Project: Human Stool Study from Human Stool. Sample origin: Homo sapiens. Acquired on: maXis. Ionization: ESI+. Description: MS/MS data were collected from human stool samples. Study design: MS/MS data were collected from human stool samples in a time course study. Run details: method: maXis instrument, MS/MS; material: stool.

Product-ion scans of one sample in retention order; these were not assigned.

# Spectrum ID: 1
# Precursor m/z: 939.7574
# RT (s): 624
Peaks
339.2214 (21%)
340.2258 (5%)
357.2320 (36%)
358.2355 (10%)
375.2430 (15%)
376.2456 (5%)
639.4901 (100%)
640.4935 (40%)
641.4957 (11%)
END

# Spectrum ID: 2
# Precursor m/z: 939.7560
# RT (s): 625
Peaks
339.2211 (23%)
340.2230 (5%)
357.2325 (41%)
358.2342 (8%)
375.2422 (18%)
376.2466 (4%)
639.4890 (100%)
640.4924 (39%)
641.4946 (10%)
END

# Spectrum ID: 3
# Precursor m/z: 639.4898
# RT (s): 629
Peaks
321.2109 (21%)
323.2578 (28%)
337.2727 (35%)
339.2217 (100%)
340.2249 (21%)
341.2093 (14%)
357.2314 (100%)
358.2371 (27%)
375.2415 (41%)
639.4888 (32%)
END

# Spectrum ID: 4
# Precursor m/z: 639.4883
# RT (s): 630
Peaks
321.2124 (17%)
323.2556 (13%)
337.2711 (21%)
339.2216 (82%)
340.2231 (15%)
343.2227 (9%)
357.2300 (100%)
358.2352 (21%)
375.2442 (28%)
639.4908 (14%)
END

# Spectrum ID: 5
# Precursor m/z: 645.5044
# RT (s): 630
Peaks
321.2355 (4%)
323.2531 (6%)
343.2242 (29%)
344.2253 (8%)
345.2369 (100%)
346.2430 (21%)
347.2532 (5%)
349.1833 (5%)
361.2292 (3%)
367.1954 (3%)
END

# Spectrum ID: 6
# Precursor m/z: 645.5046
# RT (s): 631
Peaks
319.2324 (5%)
321.2475 (7%)
323.2561 (6%)
327.2391 (5%)
343.2226 (43%)
344.2250 (12%)
345.2386 (100%)
346.2375 (30%)
347.2528 (6%)
382.2150 (5%)
END

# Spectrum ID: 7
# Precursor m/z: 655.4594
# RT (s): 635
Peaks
271.0855 (21%)
336.1791 (60%)
337.1814 (82%)
338.1832 (21%)
339.1840 (28%)
354.1916 (20%)
355.1943 (100%)
357.1954 (26%)
371.1886 (19%)
373.1905 (25%)
END

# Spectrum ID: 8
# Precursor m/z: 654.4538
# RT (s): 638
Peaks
238.0658 (16%)
271.0872 (17%)
336.1766 (66%)
337.1834 (67%)
338.1873 (16%)
339.1822 (17%)
354.1941 (23%)
355.1936 (100%)
356.1972 (21%)
371.1870 (22%)
END

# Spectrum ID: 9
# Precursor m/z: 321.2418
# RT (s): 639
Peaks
107.0862 (16%)
121.1032 (14%)
133.1006 (16%)
135.1172 (21%)
151.1100 (14%)
163.1460 (24%)
177.1629 (13%)
201.1630 (19%)
269.2284 (17%)
321.2407 (100%)
END

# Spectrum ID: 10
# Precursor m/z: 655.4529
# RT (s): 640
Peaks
185.0098 (23%)
215.0587 (27%)
271.0840 (44%)
353.1754 (27%)
355.1821 (64%)
357.1762 (22%)
371.1883 (73%)
372.1906 (37%)
373.1895 (100%)
375.1838 (47%)
END

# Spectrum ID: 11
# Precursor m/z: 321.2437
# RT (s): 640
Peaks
117.0760 (52%)
133.1003 (100%)
135.1194 (53%)
136.1185 (58%)
147.1176 (50%)
163.1548 (48%)
175.1049 (57%)
201.1622 (81%)
287.2370 (49%)
305.2493 (54%)
END

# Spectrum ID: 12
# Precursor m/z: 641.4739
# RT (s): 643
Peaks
141.1272 (8%)
263.2379 (6%)
281.2486 (6%)
299.2584 (23%)
321.2379 (9%)
322.2368 (4%)
323.2928 (7%)
343.2220 (100%)
344.2257 (22%)
345.2341 (14%)
END

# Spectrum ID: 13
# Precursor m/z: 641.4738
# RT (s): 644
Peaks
141.1273 (5%)
253.2520 (5%)
281.2469 (4%)
287.2716 (5%)
299.2569 (9%)
321.2425 (11%)
341.2089 (5%)
343.2225 (100%)
344.2256 (19%)
345.2394 (13%)
END

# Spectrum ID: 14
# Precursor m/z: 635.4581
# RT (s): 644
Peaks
321.2397 (35%)
322.2423 (12%)
328.2359 (10%)
337.2069 (55%)
338.2089 (7%)
355.2162 (100%)
356.2234 (14%)
357.2220 (7%)
373.2270 (33%)
635.4551 (26%)
END

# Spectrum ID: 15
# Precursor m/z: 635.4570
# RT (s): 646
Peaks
321.2400 (41%)
327.2272 (16%)
335.1249 (10%)
337.2075 (47%)
338.2092 (14%)
355.2151 (100%)
356.2167 (23%)
373.2260 (45%)
374.2327 (13%)
635.4573 (40%)
END

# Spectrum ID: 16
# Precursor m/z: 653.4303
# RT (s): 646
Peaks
215.0573 (30%)
271.0834 (40%)
352.1735 (30%)
353.1765 (51%)
355.1792 (36%)
371.1885 (100%)
372.1908 (41%)
373.1901 (76%)
375.1873 (24%)
653.4249 (24%)
END

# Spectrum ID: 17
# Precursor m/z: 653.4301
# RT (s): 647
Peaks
215.0582 (21%)
271.0844 (16%)
299.1142 (14%)
352.1732 (15%)
353.1755 (23%)
355.1787 (24%)
371.1874 (100%)
372.1871 (16%)
373.1904 (43%)
375.1844 (29%)
END

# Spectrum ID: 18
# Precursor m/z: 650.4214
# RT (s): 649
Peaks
321.2398 (35%)
350.1519 (16%)
350.2646 (13%)
352.1715 (20%)
353.1765 (26%)
355.1805 (19%)
370.1923 (16%)
371.1899 (100%)
372.1888 (17%)
373.1887 (39%)
END

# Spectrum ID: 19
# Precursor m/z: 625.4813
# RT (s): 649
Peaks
321.2407 (31%)
322.2438 (13%)
323.2486 (6%)
327.2296 (100%)
328.2337 (27%)
329.2383 (4%)
622.0305 (3%)
END

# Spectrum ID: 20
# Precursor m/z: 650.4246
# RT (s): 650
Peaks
271.0855 (16%)
321.2413 (46%)
350.1533 (19%)
352.1717 (19%)
353.1790 (30%)
369.1935 (15%)
370.1937 (16%)
371.1894 (100%)
372.1923 (18%)
373.1875 (31%)
END

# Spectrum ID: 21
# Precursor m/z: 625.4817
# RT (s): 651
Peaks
321.2411 (32%)
322.2475 (10%)
323.2464 (4%)
325.2153 (3%)
327.2300 (100%)
328.2340 (22%)
329.2390 (4%)
622.0321 (4%)
END

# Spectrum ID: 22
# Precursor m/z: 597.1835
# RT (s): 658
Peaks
141.1253 (40%)
281.2494 (37%)
299.2581 (38%)
301.1412 (56%)
321.2395 (100%)
322.2366 (28%)
569.1851 (52%)
570.1754 (29%)
571.1911 (44%)
597.1853 (74%)
END

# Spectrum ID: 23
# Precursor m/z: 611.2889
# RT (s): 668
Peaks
293.2047 (27%)
487.2573 (27%)
533.2594 (100%)
534.2614 (47%)
550.2492 (30%)
551.2688 (33%)
561.2482 (32%)
593.2808 (44%)
609.2780 (50%)
611.2827 (97%)
END

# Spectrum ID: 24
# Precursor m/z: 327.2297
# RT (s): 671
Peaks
149.1323 (15%)
207.1075 (9%)
219.1697 (10%)
223.2851 (10%)
242.1050 (10%)
261.9027 (10%)
269.1069 (12%)
285.1709 (12%)
303.1829 (11%)
327.2323 (100%)
END

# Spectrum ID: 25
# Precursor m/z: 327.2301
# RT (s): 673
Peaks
153.0168 (6%)
154.1278 (6%)
188.1610 (7%)
189.0095 (6%)
204.9218 (6%)
238.1375 (6%)
245.2197 (6%)
303.1814 (13%)
325.2150 (13%)
327.2304 (100%)
END

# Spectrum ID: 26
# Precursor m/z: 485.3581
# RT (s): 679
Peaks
107.0313 (9%)
134.1026 (12%)
136.9325 (10%)
145.0964 (9%)
151.0242 (9%)
162.0175 (9%)
193.1230 (10%)
215.1798 (11%)
424.2883 (9%)
485.3562 (100%)
END

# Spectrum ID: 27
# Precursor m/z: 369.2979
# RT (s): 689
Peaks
100.9705 (27%)
126.9663 (22%)
145.0289 (73%)
170.9945 (22%)
174.9923 (36%)
176.9850 (33%)
177.0550 (100%)
189.0060 (32%)
253.0869 (37%)
285.1119 (53%)
END

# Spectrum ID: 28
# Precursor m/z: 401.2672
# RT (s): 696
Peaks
105.0704 (26%)
109.1005 (22%)
126.0288 (15%)
131.0928 (24%)
155.0124 (15%)
175.0075 (16%)
175.1481 (16%)
195.1384 (21%)
399.3065 (22%)
401.2670 (100%)
END

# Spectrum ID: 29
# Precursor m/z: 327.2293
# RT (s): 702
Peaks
105.0700 (15%)
119.0865 (23%)
123.1181 (14%)
125.0999 (14%)
131.0882 (22%)
220.1210 (15%)
242.1264 (17%)
311.1588 (15%)
325.2144 (16%)
327.2278 (100%)
END

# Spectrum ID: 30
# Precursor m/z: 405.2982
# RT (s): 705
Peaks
148.0780 (11%)
166.0465 (13%)
174.9903 (10%)
267.2263 (11%)
271.2740 (11%)
274.1198 (11%)
332.2224 (11%)
344.3856 (10%)
368.9863 (10%)
405.2972 (100%)
END
